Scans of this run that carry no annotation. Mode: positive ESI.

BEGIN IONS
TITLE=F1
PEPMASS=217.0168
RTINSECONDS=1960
111.1277 10
115.0371 11
119.0123 4
129.0196 11
147.1499 7
154.9852 53
157.0296 100
157.9347 7
161.0580 8
171.1988 4
173.0317 60
174.9883 21
176.0231 12
199.1465 66
END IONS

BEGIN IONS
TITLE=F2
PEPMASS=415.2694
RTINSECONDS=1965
171.0048 9
172.0082 5
189.0155 18
190.0187 10
301.1403 47
302.1436 100
303.1461 11
415.2713 68
END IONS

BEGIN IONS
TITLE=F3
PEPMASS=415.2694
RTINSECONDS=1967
301.0950 51
302.1348 100
303.1135 24
397.3343 7
END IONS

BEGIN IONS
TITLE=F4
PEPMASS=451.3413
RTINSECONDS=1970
123.0736 6
321.2781 6
347.3248 6
377.3302 10
387.4670 7
389.4403 8
391.2988 25
392.2885 16
393.2483 5
405.3388 6
415.4465 8
419.5083 18
433.4078 100
443.3412 6
END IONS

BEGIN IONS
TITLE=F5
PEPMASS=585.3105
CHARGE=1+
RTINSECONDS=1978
195.0830 35
371.1751 15
413.4818 18
489.2957 15
500.2367 14
501.2764 14
510.5196 13
525.3917 34
527.3528 19
528.2897 15
529.3724 20
542.3275 15
567.4750 100
568.3719 48
END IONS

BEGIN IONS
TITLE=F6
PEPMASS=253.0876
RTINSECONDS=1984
108.9261 38
116.9675 25
132.9623 13
138.1270 22
139.1113 11
150.9541 15
168.9837 100
196.1690 62
211.0314 11
229.9227 28
235.1681 17
235.2172 13
236.2001 31
239.9176 12
END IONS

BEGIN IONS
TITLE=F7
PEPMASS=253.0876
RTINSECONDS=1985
59.0540 19
137.0284 10
139.1065 8
151.0748 18
169.1064 10
192.9557 49
194.9904 69
196.1783 30
207.1691 16
210.9722 90
217.1772 19
234.1036 9
235.1241 100
236.1596 11
END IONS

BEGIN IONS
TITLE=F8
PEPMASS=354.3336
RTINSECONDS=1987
84.0680 8
88.0193 31
102.9984 100
113.0339 4
137.1330 4
175.0808 52
268.9265 5
281.3377 7
292.1198 4
318.3298 7
322.3294 38
323.3215 6
336.3239 60
337.3448 36
END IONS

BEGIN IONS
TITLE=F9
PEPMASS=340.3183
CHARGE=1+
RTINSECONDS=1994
184.1324 6
198.2109 6
212.2296 7
226.2629 4
254.2795 5
262.3292 4
267.2345 4
268.3148 13
277.2755 5
279.3022 9
309.3277 100
310.3537 5
311.3233 28
323.3394 11
END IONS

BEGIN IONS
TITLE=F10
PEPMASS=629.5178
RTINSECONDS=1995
363.3463 5
364.3553 2
389.3643 2
431.4313 2
445.4583 1
475.5150 16
476.5071 21
501.5338 3
517.7155 13
518.4882 100
519.2310 3
543.5340 2
558.5643 4
615.5479 3
END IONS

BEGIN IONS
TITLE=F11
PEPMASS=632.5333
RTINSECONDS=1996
363.2769 3
364.2902 4
365.4083 2
475.4393 4
476.4732 18
477.4693 24
478.4731 7
502.5737 3
518.4769 24
519.4835 100
520.4642 53
521.4912 2
559.5856 3
616.6241 4
END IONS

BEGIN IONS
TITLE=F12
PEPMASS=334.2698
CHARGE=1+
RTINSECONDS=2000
121.0382 14
137.0523 13
166.1629 16
220.0775 12
247.1653 21
250.0609 20
270.8601 15
274.2371 42
275.0180 13
276.0667 24
288.2719 23
302.1952 18
306.2245 16
316.2049 100
END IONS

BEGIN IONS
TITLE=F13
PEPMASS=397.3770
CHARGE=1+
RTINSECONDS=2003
211.1149 6
212.1236 23
225.1506 9
226.1464 14
240.2210 9
254.2894 6
268.2493 8
282.2754 17
324.3094 21
337.2604 6
365.3697 100
366.3795 10
367.3580 33
379.2761 17
END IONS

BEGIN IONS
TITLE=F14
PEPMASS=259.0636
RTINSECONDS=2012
91.0618 2
114.9133 4
153.1845 2
156.9598 7
193.1440 2
217.0170 11
235.0355 2
253.1835 2
259.0645 100
END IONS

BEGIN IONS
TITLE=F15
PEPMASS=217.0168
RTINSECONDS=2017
111.0387 3
114.0688 3
115.0426 6
128.9247 8
147.1075 4
155.0203 48
157.0685 100
157.9599 7
161.2105 3
173.0967 54
174.9601 15
176.0575 14
199.0588 50
200.0286 3
END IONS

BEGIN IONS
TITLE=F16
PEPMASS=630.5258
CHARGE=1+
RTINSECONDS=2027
363.2592 4
364.2910 4
432.3633 2
475.4905 11
476.4665 23
477.4484 11
501.4043 3
517.5781 3
518.4580 100
519.4445 82
520.3770 4
558.5431 3
615.6017 4
616.6412 2
END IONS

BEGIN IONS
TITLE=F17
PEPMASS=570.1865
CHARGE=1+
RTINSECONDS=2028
371.2011 12
372.1830 7
373.1678 29
505.2338 3
509.4330 5
510.3208 2
513.3920 2
519.3910 3
520.3703 7
521.1915 100
551.5467 4
552.5368 8
553.4576 10
562.0363 2
END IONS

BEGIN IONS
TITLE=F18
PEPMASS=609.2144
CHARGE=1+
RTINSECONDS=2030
183.9702 11
285.1895 10
355.2182 17
393.3232 11
524.1479 24
525.0574 27
533.4111 12
535.5855 20
549.3763 34
551.4460 21
573.4631 16
590.6635 18
591.5334 100
592.4288 60
END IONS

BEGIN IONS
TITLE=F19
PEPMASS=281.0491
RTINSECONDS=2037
123.0353 5
137.1166 4
149.0829 4
183.1475 3
221.1993 10
223.2452 4
225.2246 3
235.1716 5
239.1952 6
245.2319 21
246.1803 15
262.2779 4
263.2002 100
264.2166 31
END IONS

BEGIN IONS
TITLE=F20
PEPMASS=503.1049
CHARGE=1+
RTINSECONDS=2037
147.0652 42
149.0445 75
167.0554 6
221.0837 26
239.0951 5
281.0502 100
299.0605 47
326.9644 35
341.0168 28
344.9752 27
348.3618 17
349.3678 5
359.0268 12
415.0355 50
END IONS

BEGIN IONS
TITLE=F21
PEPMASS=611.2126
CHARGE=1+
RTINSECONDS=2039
333.2849 10
355.1184 63
356.0649 92
510.0053 9
513.3533 14
525.9516 12
537.3810 10
552.5928 17
553.4974 26
555.3786 16
579.3267 9
592.6432 48
593.5691 100
594.5975 24
END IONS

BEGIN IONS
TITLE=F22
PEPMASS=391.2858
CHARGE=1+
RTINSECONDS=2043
71.0039 12
113.0336 25
148.9303 100
166.9535 24
177.1609 2
233.1572 5
260.9699 18
279.1134 80
289.1484 4
331.2127 2
333.2749 2
360.6633 2
373.2934 16
374.3370 2
END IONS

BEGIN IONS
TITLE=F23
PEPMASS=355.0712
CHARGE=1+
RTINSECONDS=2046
103.0031 7
243.1784 7
267.0044 100
269.0330 6
285.0732 22
295.2306 5
299.1841 11
319.3029 5
324.3658 5
325.3969 5
336.3694 8
337.3143 18
338.3939 5
339.2028 5
END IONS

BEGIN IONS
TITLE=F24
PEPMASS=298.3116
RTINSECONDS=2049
97.1327 4
166.1192 4
191.1471 7
199.0585 4
220.2436 8
238.0817 9
239.0889 14
243.2295 4
254.0916 7
263.1136 14
266.2605 11
270.2533 6
280.2878 100
281.2220 46
END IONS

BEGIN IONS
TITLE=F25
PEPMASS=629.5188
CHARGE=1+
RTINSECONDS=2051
140.1066 1
363.2733 2
364.2811 1
431.3354 19
461.3330 2
475.3974 7
487.3975 3
500.4045 1
517.3956 35
543.4600 8
556.4662 1
557.4754 1
614.4973 2
629.5196 100
END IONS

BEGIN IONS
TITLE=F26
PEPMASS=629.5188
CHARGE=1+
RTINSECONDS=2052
364.3037 4
431.3694 22
461.3629 5
475.4565 9
476.4418 2
487.4498 8
500.4694 2
517.4299 100
518.4514 4
543.5219 16
557.5225 1
573.5194 1
599.5053 3
614.5063 1
END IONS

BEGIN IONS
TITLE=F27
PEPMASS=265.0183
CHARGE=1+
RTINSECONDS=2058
97.0693 11
123.0834 7
135.0409 6
137.1297 9
151.0990 13
163.1292 8
177.0212 8
191.1625 9
205.1131 8
206.0909 32
207.1443 10
229.2125 8
246.2726 9
247.1789 100
END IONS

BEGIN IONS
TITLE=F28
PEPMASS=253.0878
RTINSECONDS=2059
58.9736 22
136.9993 7
151.0801 6
169.0957 6
177.0434 6
178.1440 10
192.9803 45
194.9629 53
196.1552 24
207.2392 8
210.9978 64
217.1992 9
235.1187 100
236.1307 24
END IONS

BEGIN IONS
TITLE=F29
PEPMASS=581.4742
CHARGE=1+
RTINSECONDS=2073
129.0341 1
185.0160 17
267.2275 1
341.2729 3
379.0543 1
469.3524 100
470.3731 15
497.0639 2
507.2713 1
521.4385 3
523.4367 4
525.2609 3
563.3896 8
564.3479 7
END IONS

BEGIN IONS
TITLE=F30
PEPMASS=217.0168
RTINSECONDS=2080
111.0716 7
114.1187 7
115.0782 13
128.9545 7
133.1528 7
155.0129 49
157.0291 100
157.9731 18
173.0502 70
174.9941 16
175.8947 16
188.9771 7
199.1010 76
200.1295 4
END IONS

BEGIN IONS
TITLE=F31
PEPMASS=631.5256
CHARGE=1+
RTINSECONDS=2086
431.3358 2
432.3384 5
433.3410 3
454.9741 2
475.3973 3
476.4010 8
477.4047 4
517.3969 1
518.3998 11
519.4019 11
544.4654 3
545.4653 3
558.4775 1
631.5271 100
END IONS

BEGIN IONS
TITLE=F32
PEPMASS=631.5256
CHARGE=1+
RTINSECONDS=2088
365.3548 4
431.3369 11
432.3655 23
433.3629 12
475.4480 6
476.4023 20
477.4695 7
488.4269 6
489.5010 7
517.4597 18
518.4207 100
519.4144 92
544.4908 15
545.5058 14
END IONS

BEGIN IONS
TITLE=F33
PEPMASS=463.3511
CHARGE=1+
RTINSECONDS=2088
110.8988 25
123.1158 49
128.9530 100
171.0087 23
193.0829 85
268.0835 30
291.1759 28
445.4049 41
452.5427 28
END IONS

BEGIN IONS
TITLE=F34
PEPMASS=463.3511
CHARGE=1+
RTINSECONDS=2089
193.1467 7
235.2215 7
347.3533 6
359.1964 12
378.0969 8
402.2511 6
403.4009 17
404.6668 8
427.5120 10
430.2000 6
431.5188 11
445.4765 100
446.2922 38
447.1220 15
END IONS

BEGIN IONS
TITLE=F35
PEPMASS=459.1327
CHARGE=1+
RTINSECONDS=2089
147.0652 27
149.0445 47
163.0602 52
221.0840 46
237.0790 43
239.0944 8
266.9984 44
281.0506 21
285.0091 38
297.0457 17
355.0688 100
371.0640 66
403.2017 16
459.1348 25
END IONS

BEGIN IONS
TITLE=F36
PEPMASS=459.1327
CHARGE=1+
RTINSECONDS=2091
148.9733 3
221.0493 2
237.0127 2
266.9766 3
281.0475 2
355.0501 100
356.0981 11
371.1331 11
399.1588 2
401.2574 3
403.2220 8
440.4096 3
441.4058 10
442.3149 4
END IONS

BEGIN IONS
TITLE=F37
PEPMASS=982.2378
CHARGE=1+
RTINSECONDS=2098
340.0206 12
580.2916 2
608.2503 100
608.9637 1
626.2500 25
963.6635 1
964.5201 1
965.1826 4
END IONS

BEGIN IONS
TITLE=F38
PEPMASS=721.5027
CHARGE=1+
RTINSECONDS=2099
184.0036 100
597.5555 33
619.5767 29
636.4717 25
648.9603 26
659.3871 37
661.0657 37
661.8495 45
662.4545 38
663.4497 51
664.5624 29
678.3718 70
702.9811 57
703.7697 87
END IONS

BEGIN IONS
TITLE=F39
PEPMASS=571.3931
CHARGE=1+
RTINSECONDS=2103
436.6628 14
487.0857 19
510.7108 18
511.4619 21
512.7101 19
513.7416 13
514.7984 13
526.8615 12
535.3643 14
539.5931 12
552.7078 16
553.5368 100
554.4119 60
563.0937 60
END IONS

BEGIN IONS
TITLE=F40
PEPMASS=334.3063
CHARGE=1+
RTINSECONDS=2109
137.0451 7
161.1278 8
176.0134 8
195.2044 8
196.1034 6
204.0999 9
221.2323 9
236.1227 6
264.2682 7
266.2466 7
278.2685 6
292.1524 9
298.1747 8
316.3204 100
END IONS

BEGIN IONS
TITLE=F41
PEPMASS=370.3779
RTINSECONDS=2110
116.9675 12
128.9531 2
159.0147 2
161.0295 2
192.8969 2
195.0355 100
252.9550 2
268.9492 7
295.0015 2
310.3099 2
310.9955 8
329.0061 9
352.3562 19
353.0419 4
END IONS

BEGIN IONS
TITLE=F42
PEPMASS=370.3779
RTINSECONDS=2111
195.0390 12
294.9899 7
310.3779 8
311.1677 9
324.3593 5
328.9794 51
334.3732 5
335.3038 4
338.3296 5
339.3761 9
340.3763 6
352.3542 100
353.2127 22
355.1032 8
END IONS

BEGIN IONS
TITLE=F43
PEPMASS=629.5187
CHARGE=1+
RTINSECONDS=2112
363.2738 2
364.2816 1
388.2821 1
431.3360 23
461.3337 3
475.3981 8
487.3984 3
500.4049 1
517.3963 43
543.4607 8
555.4615 1
557.4758 1
614.4986 2
629.5208 100
END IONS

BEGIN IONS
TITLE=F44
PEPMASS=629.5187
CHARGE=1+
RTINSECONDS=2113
364.3242 4
431.3989 22
461.4037 5
475.4672 4
487.4512 8
500.4784 1
517.4463 100
543.4985 14
573.5029 1
599.5781 2
END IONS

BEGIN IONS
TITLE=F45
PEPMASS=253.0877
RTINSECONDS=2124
59.0559 22
138.0596 9
168.9703 8
178.1696 8
179.1189 8
192.9751 32
195.0191 55
196.0877 21
207.1477 11
210.9946 64
217.1095 12
225.1028 8
235.0950 100
236.0900 23
END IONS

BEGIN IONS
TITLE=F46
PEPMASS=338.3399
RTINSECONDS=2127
83.0984 5
97.0279 4
109.0074 6
111.1256 7
125.0593 4
152.1199 4
156.1401 6
251.3062 7
253.9843 5
291.3205 4
306.2440 21
320.2925 21
321.2979 10
338.3416 100
END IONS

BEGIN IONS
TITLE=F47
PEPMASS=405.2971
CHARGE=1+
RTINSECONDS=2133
85.1207 43
99.0286 48
113.0193 37
127.0359 47
141.0135 70
148.9582 73
247.0846 100
261.1638 84
265.2831 23
275.0792 86
289.0712 74
293.2021 25
307.3386 17
387.3278 77
END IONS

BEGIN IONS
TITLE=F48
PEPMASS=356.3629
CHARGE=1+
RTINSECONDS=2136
103.0551 3
184.2000 6
198.1519 2
235.2234 2
240.2754 6
268.0763 6
269.0342 3
282.3172 2
296.3231 3
300.3490 3
324.3180 21
326.3018 7
338.3357 100
339.3126 63
END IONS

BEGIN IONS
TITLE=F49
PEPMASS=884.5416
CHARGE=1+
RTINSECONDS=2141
283.2605 69
572.2548 15
624.5081 21
675.5084 18
699.7369 17
797.6310 100
798.7238 40
803.1814 17
825.5939 32
826.5503 17
864.1663 15
866.5635 38
867.5289 44
876.5179 18
END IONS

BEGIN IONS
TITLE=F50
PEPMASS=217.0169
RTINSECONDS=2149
111.0852 5
115.1023 4
129.1568 6
139.0247 2
147.1441 6
155.0065 45
156.2028 5
157.0542 100
157.9552 4
161.2116 7
171.2046 3
173.1301 65
175.9909 18
199.0750 60
END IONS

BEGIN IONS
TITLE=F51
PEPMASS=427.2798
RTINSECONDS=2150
128.0491 16
128.9275 26
185.1125 13
269.1396 100
287.1471 22
311.3871 13
315.3013 26
343.1313 11
367.2938 19
368.4231 17
371.3103 14
395.4556 13
409.2961 90
410.3109 24
END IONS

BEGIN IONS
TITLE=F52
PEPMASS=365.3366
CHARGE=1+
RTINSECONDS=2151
194.1507 20
207.1567 17
208.1470 25
222.2104 18
235.2516 18
249.1725 16
263.2330 17
277.2859 17
281.2675 24
291.3267 20
295.2692 16
319.3266 24
333.3236 100
347.3348 76
END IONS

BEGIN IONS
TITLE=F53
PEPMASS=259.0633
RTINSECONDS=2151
103.0475 2
114.9135 6
139.8638 2
145.1280 2
156.9602 6
217.0171 11
230.1697 2
259.0644 100
END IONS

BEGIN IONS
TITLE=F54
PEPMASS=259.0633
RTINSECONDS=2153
134.9717 48
149.1749 28
160.9195 21
163.2006 18
177.1227 32
185.1047 20
199.0390 76
201.2216 27
202.1687 21
217.1023 98
217.9967 21
230.9542 67
241.2155 100
242.1743 51
END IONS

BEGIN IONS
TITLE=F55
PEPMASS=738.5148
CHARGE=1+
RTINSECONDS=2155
124.9994 2
184.0728 100
185.0764 26
186.0772 11
738.5146 3
END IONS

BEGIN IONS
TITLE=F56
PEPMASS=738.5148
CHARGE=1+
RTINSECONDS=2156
183.9985 100
184.9926 30
185.9991 11
597.6816 1
640.5593 2
653.2590 3
654.1214 3
678.9639 2
679.6606 3
680.5927 4
694.1594 1
695.3864 2
720.6746 5
721.5783 3
END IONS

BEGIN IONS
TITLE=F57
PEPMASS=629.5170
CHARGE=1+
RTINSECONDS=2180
350.8696 3
353.0416 2
374.8544 2
431.3350 18
452.9735 11
453.9775 2
461.3324 2
475.3977 7
487.3981 3
517.3956 34
543.4583 7
570.3594 3
614.4928 2
629.5192 100
END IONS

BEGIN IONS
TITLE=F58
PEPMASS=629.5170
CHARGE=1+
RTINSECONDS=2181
364.4055 3
431.3309 26
461.4003 4
475.4825 9
476.5445 4
487.5002 9
517.4457 100
518.4326 18
543.4361 19
544.6024 8
571.4409 4
587.0739 3
611.6452 6
612.5800 4
END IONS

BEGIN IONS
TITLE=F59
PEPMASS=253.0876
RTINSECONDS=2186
58.9898 29
125.1135 7
138.0812 10
151.1008 8
168.9999 8
192.9664 35
195.0679 70
196.1323 19
197.0979 7
207.1462 12
211.0614 56
217.1499 13
235.1431 100
236.2702 12
END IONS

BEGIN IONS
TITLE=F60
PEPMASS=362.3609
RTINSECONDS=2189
99.9299 11
124.9279 12
154.0825 13
166.1341 12
226.0492 13
230.1033 11
240.2308 100
259.1832 13
264.8269 12
274.7806 12
298.8786 11
332.8493 13
END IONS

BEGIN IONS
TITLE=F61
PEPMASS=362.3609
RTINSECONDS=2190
122.9987 10
149.1423 10
199.1240 13
234.0699 9
240.2184 100
246.2194 16
280.9267 12
289.1804 9
303.1779 20
307.1013 28
320.1859 12
326.2635 10
344.2973 48
345.3059 72
END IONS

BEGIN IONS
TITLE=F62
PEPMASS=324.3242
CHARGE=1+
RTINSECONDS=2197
97.1058 15
184.2122 12
207.0128 11
212.2535 11
226.2610 12
240.2773 16
264.0671 19
265.1347 30
268.2919 15
282.2989 16
289.1726 13
292.2019 12
306.2057 100
307.1981 69
END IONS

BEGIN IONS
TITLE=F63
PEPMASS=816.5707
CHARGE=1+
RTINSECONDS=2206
184.0224 17
431.3478 20
432.2809 9
505.3940 23
506.2177 9
605.6990 10
631.7591 85
730.8596 15
756.7189 9
757.4290 9
758.6541 20
782.6063 22
798.7011 100
799.6635 45
END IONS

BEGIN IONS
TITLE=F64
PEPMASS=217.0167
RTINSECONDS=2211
115.0119 6
117.0433 5
118.9646 3
129.0087 8
135.0055 6
147.1032 3
155.0623 57
157.0045 100
158.0565 5
173.0431 66
174.9612 8
175.9254 11
189.1350 4
199.0323 58
END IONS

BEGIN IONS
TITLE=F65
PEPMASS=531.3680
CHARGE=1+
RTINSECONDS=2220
265.1169 13
401.3529 14
446.1449 14
457.4569 16
471.2583 22
473.3118 26
475.3896 21
485.5343 19
487.4433 46
488.3924 19
495.3403 26
512.9638 21
513.5920 100
514.4794 16
END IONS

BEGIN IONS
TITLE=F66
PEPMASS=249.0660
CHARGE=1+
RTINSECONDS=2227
123.1254 7
161.0772 30
163.1656 8
164.0107 8
165.0154 13
175.2209 10
176.0728 33
179.1184 7
192.1348 18
203.0960 8
205.1702 17
206.0926 7
207.1439 28
231.0891 100
END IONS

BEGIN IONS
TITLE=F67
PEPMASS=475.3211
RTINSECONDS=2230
100.1113 2
128.9528 3
306.1330 4
307.1375 3
338.0924 1
361.1914 9
362.1952 65
363.1980 96
371.0625 3
376.2589 2
390.1158 1
418.2571 30
419.2606 100
475.3244 24
END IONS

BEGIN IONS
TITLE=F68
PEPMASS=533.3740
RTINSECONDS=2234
447.9803 7
451.1919 9
473.3695 88
474.4079 39
475.5620 14
476.4574 7
487.5472 9
491.5609 6
497.0163 7
498.4163 7
503.3357 7
515.4081 100
516.4231 19
524.7906 41
END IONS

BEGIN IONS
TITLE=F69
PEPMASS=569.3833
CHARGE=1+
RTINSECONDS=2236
383.3537 15
393.3167 13
484.2141 15
485.3005 18
509.3278 27
510.5695 33
511.4331 16
513.3994 76
519.9059 15
533.3965 25
538.4372 13
551.3033 100
552.4055 48
561.3940 13
END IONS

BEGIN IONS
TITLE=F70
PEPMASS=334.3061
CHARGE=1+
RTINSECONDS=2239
101.1381 14
109.1237 20
128.9465 12
155.1591 15
162.9397 14
175.2040 19
246.2137 11
248.9666 14
250.1718 18
274.1295 50
292.2808 21
293.1241 13
306.3790 12
316.3192 100
END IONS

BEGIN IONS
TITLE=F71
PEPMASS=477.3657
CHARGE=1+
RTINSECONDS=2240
154.9076 9
319.3042 7
364.3207 9
365.3313 8
377.3605 6
392.6721 9
417.4021 16
419.4628 20
420.3605 26
421.3519 78
431.3423 7
446.4558 8
459.3436 100
460.4468 47
END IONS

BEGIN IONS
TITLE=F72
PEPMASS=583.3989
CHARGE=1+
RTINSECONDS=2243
443.3809 5
498.1573 13
499.0735 8
521.7463 8
522.4941 100
523.5054 17
524.5957 5
525.5138 6
526.3577 5
530.2467 6
547.6387 5
553.4786 9
564.6750 20
565.5161 59
END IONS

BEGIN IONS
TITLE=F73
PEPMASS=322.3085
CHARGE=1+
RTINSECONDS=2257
109.0505 22
123.0779 15
126.0019 58
149.1240 17
154.0458 29
191.1015 25
196.1736 91
275.2915 41
276.1844 16
280.2971 16
290.2781 100
291.2977 17
304.3636 63
305.2564 16
END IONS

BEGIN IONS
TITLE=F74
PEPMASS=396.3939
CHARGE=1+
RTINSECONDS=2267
95.0940 7
109.0439 7
123.0824 17
125.0939 7
151.1523 11
165.1409 7
295.2110 7
305.3757 8
323.3205 52
336.3378 10
338.3522 12
364.4037 69
378.3158 100
379.3247 43
END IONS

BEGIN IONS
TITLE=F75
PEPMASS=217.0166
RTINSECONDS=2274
88.9424 4
98.0501 4
111.0952 9
115.1141 14
128.9535 7
137.1250 4
155.0828 71
157.0694 100
157.9791 13
173.1311 59
175.1177 5
176.0306 14
189.2027 9
199.1369 73
END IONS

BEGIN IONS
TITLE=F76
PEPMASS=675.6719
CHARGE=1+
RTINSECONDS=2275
95.0842 4
100.9175 3
125.0000 8
128.9530 7
140.0784 3
184.0726 100
185.0766 27
186.0768 12
319.9926 4
411.9696 4
423.2500 3
442.9053 3
546.8672 4
END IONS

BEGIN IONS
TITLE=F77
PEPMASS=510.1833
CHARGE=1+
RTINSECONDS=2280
237.0220 15
238.0133 7
239.0179 14
311.0521 1
313.1408 2
459.3956 1
461.0908 100
491.3893 1
492.4432 2
END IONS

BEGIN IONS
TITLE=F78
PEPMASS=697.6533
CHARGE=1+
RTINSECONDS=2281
323.3439 12
369.1532 16
514.5759 10
577.7192 14
599.6509 100
600.7418 45
613.2659 17
635.2682 10
637.5844 31
638.5579 78
639.7108 25
653.8663 12
679.4771 61
680.5416 68
END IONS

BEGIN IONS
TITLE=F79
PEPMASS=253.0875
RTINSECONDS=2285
95.0731 10
109.1507 7
123.0804 9
138.1655 16
169.0764 8
177.0216 6
178.1747 9
179.1741 7
193.0115 51
195.1477 55
196.1860 31
211.0224 71
217.2277 18
235.2366 100
END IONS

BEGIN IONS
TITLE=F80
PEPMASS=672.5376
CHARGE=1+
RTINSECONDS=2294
138.0676 3
363.3207 4
475.4664 60
476.4960 5
500.4581 5
501.4780 10
518.4846 4
527.4786 3
560.4883 100
561.4597 4
598.6343 3
612.5773 28
613.5508 9
657.6887 5
END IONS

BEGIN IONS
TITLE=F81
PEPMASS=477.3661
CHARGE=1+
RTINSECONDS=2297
379.4043 8
389.4593 6
404.4341 8
405.4871 11
417.2501 29
419.4104 9
421.4653 10
432.7684 8
433.4178 9
441.3709 10
445.4330 9
446.4721 15
459.3406 100
460.3852 45
END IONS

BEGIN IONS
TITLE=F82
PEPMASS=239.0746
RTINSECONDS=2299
89.0605 9
111.0918 5
124.0592 5
133.0656 25
151.1116 7
155.0961 5
177.1642 8
179.1199 14
182.2209 18
193.1619 9
196.0514 17
197.1018 22
221.0844 100
222.2141 23
END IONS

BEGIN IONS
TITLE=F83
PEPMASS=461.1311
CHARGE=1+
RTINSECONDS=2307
149.0445 6
163.0602 29
164.0593 4
165.0566 10
221.0839 11
223.0801 8
237.0788 100
238.0793 34
239.0754 83
283.0469 6
287.0050 4
301.0576 4
355.0676 4
357.0669 19
END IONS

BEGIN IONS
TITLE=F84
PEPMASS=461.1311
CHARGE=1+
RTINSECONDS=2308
163.0827 4
164.0448 2
164.9764 3
237.0395 91
238.0125 44
239.0382 100
283.0894 2
357.1613 7
405.3221 2
429.4243 1
442.4060 3
443.4845 17
444.3550 3
452.9149 1
END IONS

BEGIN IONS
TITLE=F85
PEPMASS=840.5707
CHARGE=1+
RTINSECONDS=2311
184.0202 8
207.9842 12
505.4486 9
633.7346 12
641.5794 11
655.6574 76
755.5945 9
780.7321 8
781.6522 17
782.6970 18
804.5581 14
806.7047 22
822.6007 100
823.6390 9
END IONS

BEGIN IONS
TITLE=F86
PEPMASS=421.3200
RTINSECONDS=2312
85.0602 14
127.0004 71
128.0329 35
239.0883 7
263.1532 9
275.0621 24
276.1252 53
277.1345 70
294.2393 22
295.1737 32
309.2650 11
389.3024 9
403.3711 100
404.3306 15
END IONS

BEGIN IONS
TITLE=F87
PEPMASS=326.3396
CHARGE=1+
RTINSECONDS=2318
125.1452 9
174.9599 17
183.1916 18
195.1341 10
241.0339 17
249.2653 11
250.9974 78
265.9672 47
267.0481 34
269.1295 14
284.2054 10
285.0612 9
308.2936 100
309.2270 38
END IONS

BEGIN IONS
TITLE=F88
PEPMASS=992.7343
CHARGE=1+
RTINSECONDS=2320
277.1997 45
291.1549 45
295.2242 35
517.4918 31
521.4462 36
529.4713 26
627.5522 58
629.6182 27
631.5184 100
641.5142 59
645.5768 56
649.5564 41
872.2480 27
975.8175 64
END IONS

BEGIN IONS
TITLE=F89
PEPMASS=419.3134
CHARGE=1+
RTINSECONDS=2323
71.0692 10
85.0268 24
99.0313 2
113.0242 4
127.0207 79
141.0205 5
148.8984 9
166.9600 2
261.0981 7
275.0425 100
289.0399 5
293.1210 35
401.2900 3
419.3176 2
END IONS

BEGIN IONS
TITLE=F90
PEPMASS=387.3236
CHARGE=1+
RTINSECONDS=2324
135.0294 1
149.0001 2
173.0148 9
201.0495 100
202.0439 3
203.1692 2
218.9974 9
243.2131 2
313.2192 2
329.0795 2
351.3260 1
369.2694 14
387.3252 39
END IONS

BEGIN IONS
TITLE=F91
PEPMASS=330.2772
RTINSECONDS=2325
209.1405 3
245.1142 4
252.9724 9
253.9602 5
256.1725 4
267.2588 4
270.2825 28
271.1949 6
272.2762 3
273.2089 3
288.1285 3
311.9865 25
313.0914 21
330.2731 100
END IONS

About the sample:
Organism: Homo sapiens
MS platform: LTQ Orbitrap Velos
Preparation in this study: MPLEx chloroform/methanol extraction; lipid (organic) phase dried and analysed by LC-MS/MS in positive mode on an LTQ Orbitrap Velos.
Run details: material: Calu-3 2B4 cells; time: 0 hours; method: lipidomics, positive mode; treatment: MERS-CoV delta35 mutant infection
Project: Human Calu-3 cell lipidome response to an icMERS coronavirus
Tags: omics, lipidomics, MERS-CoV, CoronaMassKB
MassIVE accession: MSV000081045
